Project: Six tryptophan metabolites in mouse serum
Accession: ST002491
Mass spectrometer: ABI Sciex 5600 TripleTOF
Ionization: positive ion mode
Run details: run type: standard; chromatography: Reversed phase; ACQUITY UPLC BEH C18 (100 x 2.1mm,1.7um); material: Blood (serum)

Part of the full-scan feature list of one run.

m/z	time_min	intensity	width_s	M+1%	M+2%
178.122	8.55	8.7e1	26	-	-
247.091	8.55	6.3e1	21	-	-
91.054	8.55	4.4e1	17	-	-
265.035	8.59	1.0e3	10	-	-
397.184	8.59	1.2e2	33	-	-
239.125	8.59	8.4e1	38	-	-
214.114	8.59	7.9e1	59	-	-
225.043	8.63	8.3e2	10	-	-
309.227	8.63	4.8e2	33	33	-
293.197	8.63	1.7e2	40	-	-
481.262	8.63	1.5e2	17	-	-
393.212	8.63	1.3e2	21	-	-
225.111	8.63	1.1e2	40	-	-
412.291	8.63	9.3e1	24	-	-
327.145	8.63	9.0e1	12	-	-
235.095	8.63	8.2e1	21	-	-
195.121	8.63	5.9e1	29	-	-
367.270	8.67	4.1e2	21	-	-
782.567	8.67	4.0e2	14	-	-
271.114	8.67	3.0e2	21	-	-
388.242	8.67	2.7e2	10	-	-
209.935	8.67	2.6e2	19	-	-
784.584	8.67	2.5e2	14	-	-
426.309	8.67	2.4e2	14	-	-
195.912	8.67	2.3e2	109	-	-
806.567	8.67	1.8e2	12	-	-
199.132	8.67	1.7e2	14	-	-
533.331	8.67	1.5e2	14	-	-
191.104	8.67	1.2e2	50	-	-
171.063	8.67	1.1e2	38	-	-
139.987	8.67	1.1e2	36	-	-
117.959	8.67	1.0e2	24	-	-
184.114	8.71	7.0e2	7	-	-
217.957	8.71	3.6e2	7	-	-
417.210	8.71	1.4e2	19	-	-
325.163	8.71	7.6e1	38	-	-
253.106	8.71	6.4e1	19	-	-
277.105	8.75	1.7e2	19	-	-
291.159	8.75	8.9e1	24	-	-
272.879	8.79	9.4e1	59	-	-
355.072	8.79	4.3e1	17	-	-
387.201	8.83	1.9e2	21	-	-
123.095	8.83	1.3e2	29	-	-
396.263	8.83	1.3e2	36	-	-
119.086	8.83	1.1e2	90	-	-
215.089	8.83	9.8e1	52	-	-
367.173	8.83	8.0e1	21	-	-
151.034	8.83	8.0e1	21	-	-
216.129	8.83	7.3e1	36	-	-
214.916	8.83	7.3e1	52	-	-
70.991	8.83	6.3e1	19	-	-
269.099	8.83	5.0e1	17	-	-
489.304	8.87	3.9e2	10	-	-
261.130	8.87	3.4e2	12	-	-
387.196	8.87	2.9e2	19	-	-
256.080	8.87	2.4e2	12	-	-
483.351	8.87	2.2e2	21	-	-
303.882	8.87	2.2e2	26	-	-
330.199	8.87	2.1e2	7	-	-
235.132	8.87	2.0e2	26	-	-
275.161	8.87	1.9e2	10	-	-
279.180	8.87	1.7e2	24	-	-
174.952	8.87	1.7e2	14	-	-
302.164	8.87	1.7e2	36	-	-
327.140	8.87	1.6e2	7	-	-
109.943	8.87	1.5e2	33	-	-
352.239	8.87	1.4e2	12	-	-
454.303	8.87	1.4e2	50	-	-
186.980	8.87	1.2e2	26	-	-
253.181	8.87	1.2e2	33	-	-
189.961	8.87	1.1e2	21	-	-
127.974	8.87	8.7e1	17	-	-
167.107	8.87	6.6e1	12	-	-
67.521	8.87	5.8e1	19	-	-
181.085	8.91	5.9e1	17	-	-
109.101	8.91	4.7e1	19	-	-
303.121	8.95	2.3e2	26	-	-
512.344	8.95	1.1e2	26	-	-
191.936	8.95	9.0e1	48	-	-
476.304	8.99	8.6e1	19	-	-
353.157	8.99	8.2e1	31	-	-
527.299	8.99	6.3e1	19	-	-
417.166	9.03	3.0e2	14	-	-
395.265	9.03	2.5e2	10	-	-
357.190	9.03	2.4e2	17	-	-
432.268	9.03	1.5e2	14	-	-
390.255	9.03	1.2e2	17	-	-
368.267	9.03	1.1e2	26	-	-
264.157	9.03	1.0e2	14	-	-
140.994	9.03	1.0e2	24	-	-
321.170	9.03	1.0e2	21	-	-
223.132	9.03	9.7e1	86	-	-
253.908	9.03	8.5e1	86	-	-
237.147	9.03	7.9e1	62	-	-
153.127	9.03	7.8e1	86	-	-
299.112	9.03	7.3e1	24	-	-
223.097	9.03	5.5e1	14	-	-
784.576	9.03	5.2e1	14	-	-
409.280	9.07	3.7e2	21	-	-
309.207	9.07	2.6e2	12	-	-
193.120	9.07	2.6e2	10	-	-
490.304	9.07	2.4e2	14	-	-
415.232	9.07	2.2e2	14	-	-
249.184	9.07	1.7e2	14	-	-
528.375	9.07	1.6e2	12	-	-
245.100	9.07	1.5e2	57	-	-
156.041	9.07	1.5e2	31	-	-
296.861	9.07	1.5e2	24	-	-
553.357	9.07	1.4e2	19	-	-
848.539	9.07	1.4e2	12	-	-
69.011	9.07	1.4e2	197	-	-
187.923	9.07	1.2e2	24	-	-
221.153	9.07	1.1e2	38	-	-
286.134	9.07	8.3e1	26	-	-
54.497	9.07	7.2e1	21	-	-
94.965	9.07	7.2e1	29	-	-
344.177	9.07	6.8e1	24	-	-
91.054	9.07	4.7e1	24	-	-
311.146	9.11	1.0e2	100	-	-
234.098	9.11	6.3e1	24	-	-
348.889	9.11	5.8e1	17	-	-
311.150	9.15	1.4e2	36	-	-
222.147	9.19	1.1e2	29	-	-
291.157	9.19	1.0e2	40	-	-
257.100	9.19	5.8e1	29	-	-
536.166	9.19	4.9e1	26	-	-
804.554	9.23	1.8e2	19	-	-
369.192	9.23	1.7e2	36	-	-
358.201	9.23	1.4e2	55	-	-
225.110	9.23	1.1e2	36	-	-
182.984	9.23	8.5e1	19	-	-
221.116	9.23	7.9e1	26	-	-
347.188	9.23	7.5e1	24	-	-
103.956	9.23	6.8e1	12	-	-
235.097	9.23	6.7e1	14	-	-
52.006	9.23	4.8e1	12	-	-
335.126	9.27	8.2e2	97	-	-
71.929	9.27	5.0e2	19	-	-
350.066	9.27	3.5e2	10	-	-
414.273	9.27	3.3e2	10	-	-
481.265	9.27	3.1e2	12	-	-
781.552	9.27	2.7e2	40	-	-
533.327	9.27	2.3e2	21	-	-
294.864	9.27	2.1e2	10	-	-
279.159	9.27	2.0e2	50	-	-
505.334	9.27	1.8e2	10	-	-
289.127	9.27	1.7e2	29	-	-
87.924	9.27	1.7e2	21	-	-
783.579	9.27	1.5e2	14	-	-
281.175	9.27	1.4e2	17	-	-
216.128	9.27	1.3e2	24	-	-
125.094	9.27	1.2e2	78	-	-
197.115	9.27	1.1e2	59	-	-
112.007	9.27	1.0e2	52	-	-
321.128	9.27	9.7e1	17	-	-
245.080	9.27	8.5e1	43	-	-
185.923	9.27	7.4e1	10	-	-
237.111	9.31	1.0e2	29	-	-
542.393	9.31	7.2e1	17	-	-
360.209	9.35	9.9e1	17	-	-
123.081	9.35	7.7e1	24	-	-
207.100	9.35	4.9e1	33	-	-
807.577	9.39	8.6e1	29	-	-
221.153	9.39	5.5e1	12	-	-
351.236	9.43	2.5e2	21	-	-
570.392	9.43	1.4e2	21	-	-
331.173	9.43	8.3e1	17	-	-
412.292	9.43	8.2e1	43	-	-
195.138	9.43	7.2e1	21	-	-
67.522	9.43	5.0e1	36	-	-
447.293	9.47	4.8e2	17	-	-
69.993	9.47	3.0e2	10	-	-
484.350	9.47	2.6e2	17	-	-
525.364	9.47	2.3e2	14	-	-
134.082	9.47	2.2e2	12	-	-
293.136	9.47	2.0e2	10	-	-
279.094	9.47	2.0e2	74	-	-
223.988	9.47	1.9e2	14	-	-
257.248	9.47	1.8e2	126	-	-
336.130	9.47	1.7e2	29	-	-
323.149	9.47	1.7e2	19	-	-
309.163	9.47	1.5e2	17	-	-
140.961	9.47	1.5e2	40	-	-
117.958	9.47	1.4e2	24	-	-
219.898	9.47	1.4e2	50	-	-
339.178	9.47	1.3e2	14	-	-
204.098	9.47	1.3e2	62	-	-
234.095	9.47	1.3e2	17	-	-
172.956	9.47	1.3e2	10	-	-
158.154	9.47	1.3e2	57	-	-
338.216	9.47	1.1e2	17	-	-
279.120	9.47	1.0e2	31	-	-
155.106	9.47	9.9e1	90	-	-
205.084	9.47	9.8e1	38	-	-
209.116	9.47	9.6e1	78	-	-
512.346	9.54	1.3e2	59	-	-
385.221	9.54	9.9e1	126	-	-
384.303	9.54	8.4e1	21	-	-
294.858	9.54	8.3e1	14	-	-
243.885	9.54	8.3e1	50	-	-
